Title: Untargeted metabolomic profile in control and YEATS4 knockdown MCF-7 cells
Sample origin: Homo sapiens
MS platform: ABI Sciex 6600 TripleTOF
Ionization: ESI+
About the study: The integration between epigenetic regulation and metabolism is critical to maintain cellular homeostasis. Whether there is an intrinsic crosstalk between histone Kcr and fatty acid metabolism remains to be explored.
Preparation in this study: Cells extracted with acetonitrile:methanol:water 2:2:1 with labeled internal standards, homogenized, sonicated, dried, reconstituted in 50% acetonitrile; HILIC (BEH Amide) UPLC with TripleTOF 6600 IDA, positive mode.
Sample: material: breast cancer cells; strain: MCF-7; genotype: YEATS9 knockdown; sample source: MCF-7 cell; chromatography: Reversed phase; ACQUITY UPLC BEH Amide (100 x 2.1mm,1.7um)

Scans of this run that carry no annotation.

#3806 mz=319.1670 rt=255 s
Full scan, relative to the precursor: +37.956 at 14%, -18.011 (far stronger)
mz	170.0546	153.0220	86.0988	188.0667	301.1568	221.0254	140.0399	253.1233	56.9694	69.0715
int	100.0	24.9	19.0	19.0	19.0	15.2	11.4	11.4	7.6	7.6

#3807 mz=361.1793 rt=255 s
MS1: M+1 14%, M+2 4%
mz	170.0528	301.1593	98.9762	230.0796	320.1283	153.0255	188.0648	213.0545	319.1685	284.1277
int	100.0	94.4	61.4	51.6	29.2	14.6	9.2	8.2	7.3	7.1

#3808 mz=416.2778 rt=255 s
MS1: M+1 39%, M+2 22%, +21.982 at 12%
mz	285.1757	303.1845	301.1568	170.0583	320.1283	267.1644	230.0732	98.9762	268.1554
int	100.0	12.3	12.1	11.8	10.1	7.0	5.2	4.2	4.2

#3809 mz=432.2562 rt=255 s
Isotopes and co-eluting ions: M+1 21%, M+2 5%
mz	301.1544	319.1609	170.0528	285.1805	132.1045
int	100.0	12.5	12.2	6.7	5.7

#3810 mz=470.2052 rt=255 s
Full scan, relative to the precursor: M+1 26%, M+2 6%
mz	470.2066	357.1141	301.1519	339.1070	413.1302	413.6588	79.0685	256.0159	312.0703	319.1685
int	100.0	3.6	3.1	1.3	1.3	1.3	0.9	0.9	0.9	0.9

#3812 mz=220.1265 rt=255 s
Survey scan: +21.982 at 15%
mz	90.0567	98.0277	124.0811	72.0474	70.0302	85.0692	95.0548	43.0194	67.0553	59.0512
int	100.0	75.7	67.0	59.9	36.5	26.4	24.4	20.0	19.1	19.0

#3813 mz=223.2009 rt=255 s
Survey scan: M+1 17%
mz	104.1094	106.1150	105.1127	98.9790	99.9826	60.0827	90.0567	72.0462	124.0780	70.0337
int	100.0	59.3	56.7	21.4	14.1	11.3	10.7	7.5	6.0	4.5

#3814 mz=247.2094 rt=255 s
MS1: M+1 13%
mz	104.1108	118.0906	105.1142
int	100.0	7.2	4.3

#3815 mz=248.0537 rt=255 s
mz	104.1108	105.1127	86.0989	98.9804	120.0828	154.0756	57.9388	69.0715	111.0055	57.0713
int	100.0	60.5	34.0	34.0	25.5	25.5	17.0	17.0	17.0	8.5

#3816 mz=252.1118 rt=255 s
mz	170.0546	56.9662	140.0416	124.0467	72.9604	83.9787	108.0142	142.0578	188.0668	109.9965
int	100.0	57.5	42.2	31.9	21.9	21.4	19.3	18.1	10.9	10.3

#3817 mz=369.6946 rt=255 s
mz	320.1283	170.0601	214.9645	329.0508	56.9673	83.9812	108.0112	120.9946	142.0662	204.0379
int	100.0	62.9	37.7	37.7	25.1	25.1	25.1	25.1	25.1	25.1

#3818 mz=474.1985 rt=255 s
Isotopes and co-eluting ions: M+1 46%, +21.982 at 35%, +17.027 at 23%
mz	474.1920	433.1162	66.9471	140.0715	320.1309	343.1407	356.0500	54.9155	89.1083	132.8535
int	100.0	53.7	21.5	21.5	21.5	21.5	21.5	10.7	10.7	10.7

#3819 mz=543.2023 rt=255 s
mz	412.1510	543.2015	411.1331	382.4215	434.3337	448.6729	474.1890	74.9911	102.9426	145.1701
int	100.0	48.5	22.9	15.2	15.2	15.2	15.2	7.6	7.6	7.6

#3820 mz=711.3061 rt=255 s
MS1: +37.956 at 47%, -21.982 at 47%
mz	580.2047	711.2977	412.1596	543.2015	72.0688	81.8874	140.0748	153.1837	187.9935	229.1724
int	100.0	42.0	21.0	21.0	10.5	10.5	10.5	10.5	10.5	10.5

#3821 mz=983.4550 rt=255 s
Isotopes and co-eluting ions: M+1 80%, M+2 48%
mz	983.4431	923.4227	580.2047	887.2278	918.2496	952.8041	164.8481	188.1381	234.0983	252.0401
int	100.0	60.0	40.0	40.0	40.0	40.0	20.0	20.0	20.0	20.0

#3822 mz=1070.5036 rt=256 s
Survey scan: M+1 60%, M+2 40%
mz	1070.4938	364.4362	488.6629	649.6650	651.7838	891.7630	1009.7562	1039.7764	1040.3429	210.1150
int	100.0	14.8	14.8	14.8	14.8	14.8	14.8	14.8	14.8	7.4

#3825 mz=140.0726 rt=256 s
mz	98.9776	54.9864	58.0661	71.9532	118.0891	59.0739	56.9652
int	100.0	79.1	55.8	44.4	14.8	12.9	8.9

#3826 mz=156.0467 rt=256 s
mz	98.9748	54.9874	71.9544	82.0541	83.0629	110.0761	56.9652	72.9376	41.0217	81.0490
int	100.0	31.0	31.0	31.0	31.0	31.0	20.7	20.7	10.3	10.3

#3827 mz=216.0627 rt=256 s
mz	98.9762	58.0704	172.0710	56.9652	84.9979	100.0768	118.0906	54.9874	72.9604	84.0006
int	100.0	21.6	17.3	13.0	13.0	13.0	13.0	8.6	8.6	8.6

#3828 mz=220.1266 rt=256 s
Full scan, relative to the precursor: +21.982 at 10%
mz	90.0581	72.0462	124.0795	98.0263	43.0185	85.0666	70.0302	67.0553	95.0535	57.0702
int	100.0	70.8	55.8	51.6	30.2	30.1	29.1	25.8	21.0	19.8

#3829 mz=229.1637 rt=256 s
mz	70.0667	90.0581	98.0249	124.0795	72.0462	85.0653	142.0896	59.0534	67.0541	69.0703
int	100.0	62.5	28.2	23.4	14.5	12.8	10.3	7.7	7.7	7.7

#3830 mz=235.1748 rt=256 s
mz	118.0891	56.9662	59.0739
int	100.0	4.1	4.1

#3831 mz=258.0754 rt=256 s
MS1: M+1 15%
mz	128.0034	98.9790	156.0005	200.0706	83.9761	137.9919	141.0763	210.0498	55.9819	118.0936
int	100.0	73.2	36.3	14.5	13.3	9.7	7.8	7.8	5.9	5.9

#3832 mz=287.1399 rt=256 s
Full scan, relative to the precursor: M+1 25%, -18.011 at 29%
mz	98.9804	104.1094	170.0583	128.0097	172.9496	174.0492	214.9542	226.0768	287.1418	56.9641
int	100.0	100.0	100.0	66.7	66.7	66.7	66.7	66.7	66.7	33.3

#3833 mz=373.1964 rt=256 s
mz	242.0956	184.0851	243.1266	104.1065	214.9583	98.9790	112.0667	194.0732	196.0950	224.0822
int	100.0	50.2	30.5	18.3	18.3	12.2	12.2	12.2	12.2	12.2

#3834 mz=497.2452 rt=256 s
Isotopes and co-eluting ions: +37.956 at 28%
mz	120.0812	259.1172	350.1794	221.1320	277.1216	378.1845	461.2235	185.1009	203.1075	249.1280
int	100.0	57.6	37.6	27.0	27.0	27.0	27.0	20.3	20.3	20.3

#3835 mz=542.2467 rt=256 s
mz	411.1445	259.1149	429.1621	477.1806	497.1967
int	100.0	5.1	5.1	5.1	5.1

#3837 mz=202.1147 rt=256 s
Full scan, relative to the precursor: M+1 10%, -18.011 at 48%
mz	156.0428	119.0809	118.0678	98.0293	91.0586	98.9791	100.9773	70.0315	102.9712	43.0176
int	100.0	83.2	57.7	29.4	19.4	14.6	14.6	9.7	9.7	4.8

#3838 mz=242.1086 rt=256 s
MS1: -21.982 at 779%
mz	98.9791	99.9828	112.0371	141.0448	242.1069	82.9990	100.9773	101.9499	119.0748
int	100.0	21.3	8.8	8.8	8.8	4.4	4.4	4.4	4.4

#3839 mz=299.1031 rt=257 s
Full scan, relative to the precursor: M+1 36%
mz	128.0051	258.0735	200.0669	210.0480	240.0666	155.9989	184.0015	98.9749	137.9855	158.0188
int	100.0	72.7	64.7	26.5	18.6	11.5	7.1	5.7	5.7	5.7

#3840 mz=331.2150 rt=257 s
mz	331.2115	230.0778	98.9763	170.0549	128.0067	153.0309	258.0780	56.9684	104.1110	188.0632
int	100.0	94.0	82.1	42.1	24.1	18.1	18.1	12.0	12.0	12.0

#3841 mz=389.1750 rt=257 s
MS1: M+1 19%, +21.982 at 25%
mz	258.0735	128.0036	200.0649	276.0865	240.0622	331.2218
int	100.0	19.4	16.8	8.3	6.6	5.0

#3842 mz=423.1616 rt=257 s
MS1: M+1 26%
mz	258.0780	276.0819	128.0083	140.0717	200.0649	250.0364	329.1405	337.1203
int	100.0	11.3	7.5	7.5	7.5	7.5	7.5	7.5

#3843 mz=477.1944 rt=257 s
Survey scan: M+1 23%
mz	258.0757	477.1935	459.1891	347.1332	276.0889	417.1425	429.1657	128.0051	189.9547	200.0590
int	100.0	94.4	38.8	12.6	9.5	9.5	9.5	6.3	6.3	6.3

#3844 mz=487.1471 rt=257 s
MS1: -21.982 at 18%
mz	427.1214	356.0452	477.2028	379.1066	258.0757	397.1071	417.7685	459.1801
int	100.0	19.2	15.4	11.5	7.7	7.7	7.7	7.7

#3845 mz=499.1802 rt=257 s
mz	499.1736	481.1682	487.1953	257.1914	324.6785	369.1091	398.0010	399.1177	427.1272	433.6902
int	100.0	60.3	60.3	40.2	40.2	40.2	40.2	40.2	40.2	40.2

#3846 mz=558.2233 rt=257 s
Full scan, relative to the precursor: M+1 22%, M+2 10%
mz	427.1272	558.2278	445.1410
int	100.0	10.0	4.6

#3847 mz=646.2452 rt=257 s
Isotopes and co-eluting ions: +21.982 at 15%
mz	515.1465	427.1185	492.0870	558.2278	586.2230	55.0584	55.9483	82.9747	124.0797	132.0838
int	100.0	24.5	9.8	9.8	9.8	4.9	4.9	4.9	4.9	4.9

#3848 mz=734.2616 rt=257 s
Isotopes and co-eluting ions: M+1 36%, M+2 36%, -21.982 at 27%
mz	734.2662	515.1273	478.0289	646.2817	662.1625	60.0218	97.9430	123.1251	154.9755	172.9185
int	100.0	51.1	20.4	20.4	20.4	10.2	10.2	10.2	10.2	10.2

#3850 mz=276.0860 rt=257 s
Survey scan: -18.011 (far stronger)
mz	170.0549	216.0624	98.9763	172.0657	85.0278	86.0977	179.0614	136.9375	155.0805	161.0452
int	100.0	77.8	68.1	24.8	16.5	16.5	15.7	8.0	8.0	8.0

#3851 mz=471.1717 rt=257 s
mz	411.1508	328.0502	340.0684	363.1313	329.0487	429.1540	450.1453	453.2038	86.0977	104.1096
int	100.0	28.2	20.3	12.8	10.8	8.1	6.1	6.1	4.1	4.1

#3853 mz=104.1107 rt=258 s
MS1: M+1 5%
mz	60.0829	58.0673	44.0515	45.0364	104.1110	59.0740
int	100.0	74.0	30.2	30.2	8.9	6.5

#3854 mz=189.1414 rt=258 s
mz	60.0818	58.0673	70.0668	104.1110	44.0506	59.0740	45.0345	106.9682
int	100.0	89.0	67.2	23.7	8.1	7.2	5.9	4.1

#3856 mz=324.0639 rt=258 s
mz	204.0403	241.9955	98.9778	136.9326	192.9592	240.9930	147.0168	186.0259	222.0487	58.0662
int	100.0	46.0	29.5	28.7	24.1	15.9	11.5	11.5	11.5	8.7

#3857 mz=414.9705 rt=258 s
mz	256.9775	314.0727	270.0533	274.9832	312.0759	98.9792	243.0547	329.1330	244.0329	357.1175
int	100.0	11.5	9.4	9.4	9.4	7.5	7.5	7.5	5.6	5.6

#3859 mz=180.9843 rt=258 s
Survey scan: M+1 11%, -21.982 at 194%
mz	98.9792	54.9875
int	100.0	5.9

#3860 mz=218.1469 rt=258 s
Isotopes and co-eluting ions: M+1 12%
mz	85.0317
int	100.0

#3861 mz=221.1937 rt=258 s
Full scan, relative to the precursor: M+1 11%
mz	104.1110	85.0304	130.0678	60.0829	158.0648
int	100.0	17.1	6.2	5.9	5.4

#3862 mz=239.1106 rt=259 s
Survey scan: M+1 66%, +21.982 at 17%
mz	98.9778	136.0804	119.0518	91.0573	104.1082	54.9875
int	100.0	43.8	24.5	23.7	14.4	4.3

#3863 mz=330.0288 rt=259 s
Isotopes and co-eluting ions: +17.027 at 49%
mz	98.9778	70.0668	86.0951	198.9791	217.1236	114.9582	121.0583	154.9371	170.0568	171.1177
int	100.0	60.0	60.0	60.0	60.0	40.0	40.0	40.0	40.0	40.0

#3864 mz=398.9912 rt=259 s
mz	286.0361	256.9707	268.0179	253.9764	270.0510	341.0566	342.0514	358.0689	82.0199	156.9589
int	100.0	96.9	16.0	12.0	12.0	12.0	12.0	12.0	8.0	8.0

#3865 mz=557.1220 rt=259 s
mz	557.1163	399.1235	256.9820	126.9864	338.9861	367.9680	414.9784	496.2548	513.0500	170.9211
int	100.0	26.6	16.0	10.6	10.6	10.6	10.6	10.6	10.6	5.3

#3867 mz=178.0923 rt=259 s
mz	178.0887	132.0871	134.1040	160.0819	65.0407	69.0483	69.8916	89.0104	117.0485	118.0343
int	100.0	72.7	21.9	21.9	10.9	10.9	10.9	10.9	10.9	10.9

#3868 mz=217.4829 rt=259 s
mz	85.0304	60.0818	57.0353
int	100.0	5.2	4.5

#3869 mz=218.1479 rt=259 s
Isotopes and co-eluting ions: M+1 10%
mz	85.0317
int	100.0

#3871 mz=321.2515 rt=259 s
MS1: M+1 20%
mz	104.1110	98.9778
int	100.0	21.2

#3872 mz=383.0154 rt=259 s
mz	104.1082	323.1358	270.0672	301.1575	170.0568	236.0531	240.9952	254.0638	329.0209	120.0830
int	100.0	48.6	38.9	29.2	19.4	19.4	19.4	19.4	19.4	9.7

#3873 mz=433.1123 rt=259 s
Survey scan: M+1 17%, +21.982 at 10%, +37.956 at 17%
mz	433.1112	342.0540	244.0264	286.0432	320.0259	313.0723	332.0486	376.0428	98.9820	123.8451
int	100.0	16.7	12.5	12.5	12.5	8.3	8.3	8.3	4.2	4.2

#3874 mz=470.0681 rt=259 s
mz	328.0478	470.0645	325.0485	385.0680	252.0562	286.0670	296.9554	410.0859	433.1258	42.9163
int	100.0	20.3	15.2	15.2	10.1	10.1	10.1	10.1	10.1	5.1

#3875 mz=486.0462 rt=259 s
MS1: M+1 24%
mz	328.0478	486.0423	470.2046	256.9708	214.9670	309.1780	312.9431	321.1708	336.9038	340.9970
int	100.0	25.4	15.4	9.2	6.2	6.2	6.2	6.2	6.2	6.2

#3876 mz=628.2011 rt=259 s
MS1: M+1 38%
mz	328.0504	214.9691	408.0763	410.0603	486.0609	506.2067	540.6932	568.0363	568.2139	166.9501
int	100.0	66.7	66.7	66.7	66.7	66.7	66.7	66.7	66.7	33.4

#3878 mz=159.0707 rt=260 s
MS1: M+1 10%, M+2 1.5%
mz	98.9778	71.9557	54.9886	132.0854	117.0592	115.0576
int	100.0	27.3	16.8	12.3	7.4	4.9

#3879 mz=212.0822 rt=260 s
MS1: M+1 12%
mz	212.0817	167.0826	166.0741	170.0330	126.0412	197.0549	82.0670	168.0905	171.0405
int	100.0	37.7	22.0	10.7	8.6	6.8	6.5	5.8	3.2

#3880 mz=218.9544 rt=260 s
mz	85.0304	86.0338	60.0818
int	100.0	52.3	5.3

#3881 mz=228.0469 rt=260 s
mz	85.0304	86.0364
int	100.0	30.7

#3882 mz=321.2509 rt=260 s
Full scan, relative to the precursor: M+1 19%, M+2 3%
mz	104.1110
int	100.0

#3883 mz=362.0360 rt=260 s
mz	214.9629	104.1110	172.9518	260.9693	270.9802	362.0397	86.0990	98.9792	170.0531	190.0052
int	100.0	90.8	48.6	48.6	48.6	36.4	24.3	24.3	24.3	24.3

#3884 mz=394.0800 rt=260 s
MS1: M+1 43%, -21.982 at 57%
mz	312.0735	377.2784	198.9831	204.0363	236.0876	252.0629	270.0810	309.0841	353.0921	57.8908
int	100.0	60.0	40.0	40.0	40.0	40.0	40.0	40.0	40.0	20.0

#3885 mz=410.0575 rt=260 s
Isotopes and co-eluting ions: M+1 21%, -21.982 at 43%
mz	328.0478	214.9670	346.0711	252.0562	369.1282	204.0383	230.0780
int	100.0	13.5	8.9	7.1	7.1	5.3	5.3

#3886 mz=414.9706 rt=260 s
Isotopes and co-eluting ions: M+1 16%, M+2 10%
mz	256.9753	312.0809	328.0504	214.9670	243.0570	314.0703	98.9778	211.1536	250.0321	270.0626
int	100.0	18.6	18.6	13.9	13.9	13.9	9.3	9.3	9.3	9.3

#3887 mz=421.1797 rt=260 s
mz	362.1065	204.0404	256.9685	70.0656	104.9991	230.0822	267.9305	328.0453	172.8705	176.0354
int	100.0	50.0	37.5	25.0	25.0	25.0	25.0	25.0	12.5	12.5

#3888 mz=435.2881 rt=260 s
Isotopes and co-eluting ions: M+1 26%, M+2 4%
mz	218.1478	85.0304	159.0700
int	100.0	9.4	7.0

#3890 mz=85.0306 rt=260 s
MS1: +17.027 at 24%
mz	42.0361	85.0317	41.0397	50.9521	62.9931	75.0800	76.0831	43.0204	43.9555	45.0250
int	100.0	50.0	25.0	25.0	25.0	25.0	25.0	21.4	21.4	21.4

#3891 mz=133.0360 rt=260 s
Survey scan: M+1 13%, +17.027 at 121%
mz	44.0506	87.1021	44.9788	41.0379	70.0738	61.0134	58.9962	42.0424	72.0057	70.9968
int	100.0	79.0	49.7	49.2	44.8	42.0	35.5	25.9	25.0	20.6

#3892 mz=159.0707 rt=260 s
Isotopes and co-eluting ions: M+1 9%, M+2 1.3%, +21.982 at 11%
mz	98.9791	71.9533	54.9854	115.0575	85.0317	87.1007	117.0606	132.0837	56.9673	90.0489
int	100.0	28.9	28.6	12.3	9.2	9.2	9.2	9.2	6.1	6.1

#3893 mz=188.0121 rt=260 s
mz	118.0693	79.9835	56.9673	81.9995	91.0572	144.0819	103.9318	143.0782	146.0658	98.9777
int	100.0	42.0	27.2	27.2	27.2	27.2	21.7	21.7	21.7	16.3

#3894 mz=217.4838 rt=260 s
mz	85.0304
int	100.0

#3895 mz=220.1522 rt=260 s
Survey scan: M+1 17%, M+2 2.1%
mz	85.0304	87.0352	86.0338	60.0817
int	100.0	65.5	46.1	7.2

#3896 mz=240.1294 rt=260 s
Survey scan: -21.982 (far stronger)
mz	86.0312	85.0330	87.0326	98.9777	56.9652	137.0839	142.0061	198.9790	49.0314	60.0806
int	100.0	72.7	72.7	43.6	29.1	29.1	29.1	29.1	14.5	14.5

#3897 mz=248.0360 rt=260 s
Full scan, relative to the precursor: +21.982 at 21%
mz	81.9982	142.0027	56.9652	98.9777	86.9605	118.9475	102.9555	103.9275	93.9987	188.0130
int	100.0	72.8	68.4	67.4	28.9	28.1	26.0	24.6	22.5	21.2

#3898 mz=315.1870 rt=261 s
mz	104.1110	98.9777	200.0669	256.9751	102.9541	214.9648
int	100.0	5.7	5.7	5.7	4.3	4.3

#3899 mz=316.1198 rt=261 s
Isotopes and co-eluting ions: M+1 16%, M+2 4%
mz	98.9763	183.0038	104.1095	70.0667	112.9941	105.1143	157.0997	257.0494
int	100.0	41.0	30.4	8.2	6.9	6.4	5.1	5.1

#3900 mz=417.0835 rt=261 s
mz	417.0821	98.9777	183.0096	303.9930	156.0059	247.0586	258.9840	270.0577	285.9907	357.1252
int	100.0	17.1	17.1	17.1	8.5	8.5	8.5	8.5	8.5	8.5

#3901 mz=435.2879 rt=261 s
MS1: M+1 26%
mz	218.1476	85.0304	159.0681
int	100.0	8.2	5.4

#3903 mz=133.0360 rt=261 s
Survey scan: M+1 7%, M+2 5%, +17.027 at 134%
mz	61.0123	44.0515	44.9816	87.1021	72.0069	70.0785	58.9962	53.0396	70.9980	86.1003
int	100.0	78.6	69.3	64.6	60.6	44.6	41.1	33.3	31.2	30.0

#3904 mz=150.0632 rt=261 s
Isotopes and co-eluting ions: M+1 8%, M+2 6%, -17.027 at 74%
mz	61.0123	56.0514	74.0256	87.0286
int	100.0	82.2	5.5	4.8

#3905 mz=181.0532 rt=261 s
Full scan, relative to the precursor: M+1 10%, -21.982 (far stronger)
mz	98.9777	54.9875	71.9533	61.0123
int	100.0	5.6	4.5	4.3

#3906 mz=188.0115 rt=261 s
mz	98.9777	81.9982	118.0678	56.9663	103.9246	143.0749	146.0623	79.9810	94.0001	54.9854
int	100.0	14.3	11.6	10.4	6.4	6.3	6.2	5.7	5.7	4.7

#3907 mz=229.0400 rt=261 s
mz	81.9982	56.9673	103.9261	142.0027	93.9987	86.9592	98.9609	112.0073	71.9545	79.9835
int	100.0	68.0	55.8	38.1	36.9	30.5	20.3	13.3	10.2	10.2

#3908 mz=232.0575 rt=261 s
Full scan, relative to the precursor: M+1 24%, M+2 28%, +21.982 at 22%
mz	85.0304	61.0123	82.9990	139.0274	126.0442	111.0056	112.0281	56.0525	113.0076	138.0432
int	100.0	82.7	75.1	62.9	56.1	38.5	33.3	30.1	30.1	30.1

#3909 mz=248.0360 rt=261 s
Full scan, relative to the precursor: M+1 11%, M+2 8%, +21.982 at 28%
mz	81.9982	98.9777	56.9663	142.0027	118.9490	103.9261	188.0111	93.9974	102.9570	144.0178
int	100.0	70.7	67.2	58.4	35.4	29.5	26.2	21.8	19.7	15.8

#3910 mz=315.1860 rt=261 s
mz	104.1095	256.9706	98.9749	56.9652	142.0044
int	100.0	8.3	6.6	5.0	5.0

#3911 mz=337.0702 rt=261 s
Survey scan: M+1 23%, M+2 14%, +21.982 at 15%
mz	188.0111	81.9969	56.9652	102.9555	142.0010	206.0244	118.9506	109.9951	337.0660	144.0195
int	100.0	16.1	15.6	14.3	8.7	5.9	5.0	4.8	4.7	4.0

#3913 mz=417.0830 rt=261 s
mz	417.0850	303.9979	286.0430	214.9627	267.0269	272.0545	357.1279	359.0640	98.9777	155.9726
int	100.0	18.4	13.8	9.2	9.2	9.2	9.2	9.2	4.6	4.6

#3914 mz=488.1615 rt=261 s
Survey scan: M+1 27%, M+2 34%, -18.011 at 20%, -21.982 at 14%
mz	488.1573	339.0816	346.0107	348.0633	357.0376	150.0621	188.0092	321.0925	338.0912	417.0907
int	100.0	22.3	22.3	13.4	13.4	8.9	8.9	8.9	8.9	8.9

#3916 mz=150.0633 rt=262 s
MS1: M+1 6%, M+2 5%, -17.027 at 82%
mz	61.0134	56.0525	74.0256	87.0299
int	100.0	64.6	5.6	5.0

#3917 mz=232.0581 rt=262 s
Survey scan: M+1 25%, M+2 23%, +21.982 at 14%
mz	61.0123	56.0504	85.0304	74.0244	126.0427	139.0274	87.0286	104.0536	82.9977	84.0470
int	100.0	59.6	13.4	11.4	10.9	9.9	7.5	7.1	6.6	4.6

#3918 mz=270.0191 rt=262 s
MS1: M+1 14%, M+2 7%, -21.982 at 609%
mz	188.0111	104.1081	81.9982	142.0027	102.9541	56.9663	118.9506	112.0088	103.9261	119.9597
int	100.0	96.9	79.2	58.6	47.2	36.5	25.0	15.5	14.0	12.2

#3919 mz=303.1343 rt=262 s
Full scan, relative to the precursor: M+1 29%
mz	104.0522	172.0307	188.0092	61.0101	81.9970	102.9598	210.1030	257.1216	285.1334	43.0545
int	100.0	100.0	100.0	75.0	75.0	75.0	75.0	75.0	75.0	50.0

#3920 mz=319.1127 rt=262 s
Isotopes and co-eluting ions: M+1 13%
mz	188.0092	102.9527	142.0044	56.9642	82.0033	179.0332	104.0536	118.9506	170.0530	83.9788
int	100.0	22.4	21.4	17.1	10.6	10.0	7.1	7.1	7.1	5.7
